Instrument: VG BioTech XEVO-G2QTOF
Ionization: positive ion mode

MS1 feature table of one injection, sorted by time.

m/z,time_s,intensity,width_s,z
413.874,45,5.9e2,2,-
639.865,45,1.5e3,1,-
386.915,45,7.4e2,1,-
496.896,45,6.4e2,1,-
611.892,45,1.1e3,3,-
314.947,45,6.2e2,2,-
243.003,45,8.7e2,2,-
526.904,45,1.7e3,2,-
496.909,45,1.4e3,3,-
386.931,45,1.1e3,3,-
613.892,45,8.9e2,1,-
271.945,45,8.4e2,3,-
755.864,45,7.1e2,2,1
411.925,45,1.7e3,4,-
583.888,45,1.2e3,1,2
220.984,45,9.1e2,1,-
227.987,45,8.7e2,2,-
585.897,45,7.6e2,1,-
288.957,45,7.3e2,1,-
74.033,45,5.5e2,1,-
68.981,45,1.6e3,4,-
286.959,45,1.5e3,5,-
82.014,45,1.3e3,3,-
354.932,45,1.1e3,3,-
228.967,45,9.7e2,2,-
66.019,45,8.2e2,3,-
644.874,45,6.8e2,1,-
116.985,46,1.4e3,4,-
242.999,46,9.1e2,1,-
528.893,46,5.6e2,1,1
82.537,46,1.3e3,4,-
386.925,46,1.2e3,4,-
583.895,46,1.2e3,3,-
204.970,46,1.1e3,3,-
219.985,46,1.1e3,4,-
614.885,46,9.6e2,2,-
146.165,46,7.8e2,4,-
469.921,46,6.2e2,2,-
423.954,46,5.7e2,2,-
753.865,46,5.5e2,2,-
584.894,46,1.5e3,2,-
498.910,46,1.2e3,2,-
94.044,46,1.1e3,5,-
468.916,46,8.9e2,2,-
298.940,46,8.4e2,1,-
868.840,46,7.1e2,2,-
287.958,46,7.0e2,2,-
157.015,46,6.5e2,3,-
524.904,46,1.8e3,3,-
220.982,46,1.5e3,4,1
115.988,46,1.4e3,4,-
185.961,46,1.2e3,2,-
354.939,46,1.1e3,2,-
314.953,46,9.5e2,3,-
243.999,46,9.4e2,2,-
227.984,46,8.6e2,4,-
583.907,46,8.0e2,1,-
288.954,46,7.1e2,1,-
106.005,46,6.6e2,2,-
841.846,46,5.6e2,1,1
643.883,46,1.6e3,3,1
612.891,46,1.5e3,3,-
356.932,46,1.0e3,3,-
451.908,46,9.9e2,2,-
355.937,46,7.4e2,2,-
73.531,46,1.8e3,3,-
88.991,46,1.3e3,4,-
452.899,46,1.1e3,2,-
265.017,46,1.0e3,3,1
754.866,46,9.5e2,1,-
527.902,46,9.2e2,2,-
497.912,46,8.7e2,4,-
198.941,46,5.4e2,2,-
74.530,46,5.4e2,1,-
107.001,46,8.2e2,3,-
610.899,46,8.0e2,1,-
297.942,46,5.7e2,2,-
450.905,46,1.3e3,3,-
134.996,46,1.3e3,4,-
87.994,46,1.1e3,4,-
272.944,46,6.8e2,2,-
613.890,46,9.8e2,1,-
413.921,46,6.8e2,2,-
726.863,46,5.6e2,1,-
525.909,47,1.0e3,1,-
385.930,47,1.8e3,1,-
234.178,47,6.1e2,1,-
296.937,47,5.6e2,1,-
234.181,47,1.1e3,1,-
238.903,48,1.4e3,1,-
434.845,48,1.2e3,1,1
237.904,48,1.1e3,1,-
324.865,48,9.8e2,1,-
602.777,48,7.7e2,1,1
740.678,48,9.5e2,1,-
574.757,48,8.8e2,1,1
742.675,48,7.4e2,1,-
824.634,48,5.6e2,1,-
572.751,49,1.4e3,1,1
656.715,49,1.4e3,1,1
994.563,49,5.5e2,1,-
910.596,49,7.2e2,1,-
543.738,49,1.1e3,2,-
1132.461,49,9.4e2,1,-
796.617,49,1.1e3,2,-
1046.503,49,1.1e3,1,1
207.888,49,9.9e2,2,-
1050.503,49,7.4e2,1,-
1089.477,49,7.1e2,1,-
962.540,49,1.6e3,1,-
712.652,49,1.4e3,1,-
462.767,49,1.3e3,2,-
1216.418,49,9.3e2,1,-
1134.452,49,7.8e2,1,1
1384.355,49,7.6e2,1,1
921.564,49,7.5e2,1,1
1300.374,49,6.7e2,2,-
964.535,49,1.8e3,1,1
294.840,49,1.5e3,1,-
1005.520,49,8.6e2,1,-
1130.472,49,7.2e2,1,-
1302.371,49,5.6e2,1,1
1214.406,49,5.5e2,1,-
878.578,49,1.8e3,2,1
628.691,49,1.5e3,2,-
1048.504,49,1.3e3,1,-
1131.460,49,5.5e2,1,-
710.655,50,1.7e3,2,-
794.621,50,1.5e3,2,-
1176.422,50,5.9e2,1,1
962.558,50,7.3e2,1,-
376.808,50,8.4e2,2,-
488.799,50,5.5e2,1,-
634.654,50,6.9e2,1,-
802.573,50,5.8e2,1,-
294.844,50,1.6e3,2,-
464.719,50,9.2e2,1,-
548.691,50,7.8e2,1,-
210.883,50,7.2e2,1,-
718.611,50,6.5e2,1,-
884.535,50,6.1e2,1,-
464.727,50,9.5e2,2,-
296.805,50,1.6e3,1,-
632.651,50,1.1e3,1,-
450.740,50,8.4e2,0,-
534.705,50,1.5e3,1,-
448.743,50,1.1e3,1,-
331.875,50,7.6e2,1,-
536.709,50,5.5e2,1,-
448.731,51,8.1e2,1,-
165.968,51,5.5e2,1,-
247.913,51,1.5e3,1,-
195.978,51,8.4e2,1,-
222.988,51,1.4e3,1,-
272.786,51,6.4e2,1,-
209.957,51,1.2e3,1,-
286.774,51,8.6e2,1,-
214.841,51,1.7e3,2,-
173.128,51,1.4e3,1,-
185.031,51,7.8e2,1,-
321.847,51,6.9e2,1,-
221.027,51,6.5e2,1,-
336.690,51,6.1e2,1,-
360.704,51,6.5e2,1,-
362.706,51,6.3e2,1,-
383.833,51,5.7e2,1,-
309.060,51,9.3e2,1,-
174.886,52,1.5e3,1,-
223.972,52,1.3e3,2,-
261.929,52,1.1e3,1,-
557.113,52,7.0e2,1,-
383.072,52,5.8e2,3,1
109.028,52,1.5e3,2,1
181.071,52,1.0e3,3,-
147.076,52,8.6e2,2,-
280.051,52,5.9e2,1,-
134.044,52,1.5e3,2,1
335.074,52,6.8e2,2,-
120.065,52,1.2e3,3,-
81.033,52,7.9e2,2,-
169.048,52,7.1e2,2,-
184.073,53,9.5e2,2,-
102.055,53,1.4e3,3,-
357.026,53,6.6e2,2,-
258.111,53,1.2e3,1,1
84.045,53,9.0e2,2,-
184.075,53,6.0e2,0,-
104.070,53,6.8e2,2,-
118.086,54,1.8e3,2,-
149.063,54,5.8e2,2,-
357.248,54,7.1e2,1,-
383.082,54,5.4e2,1,-
513.109,54,6.5e2,1,-
174.885,54,5.7e2,1,-
145.050,55,5.6e2,1,-
247.058,55,8.6e2,2,-
455.120,55,7.7e2,2,-
355.087,55,9.8e2,1,-
307.043,55,6.1e2,1,-
513.122,55,1.6e3,2,-
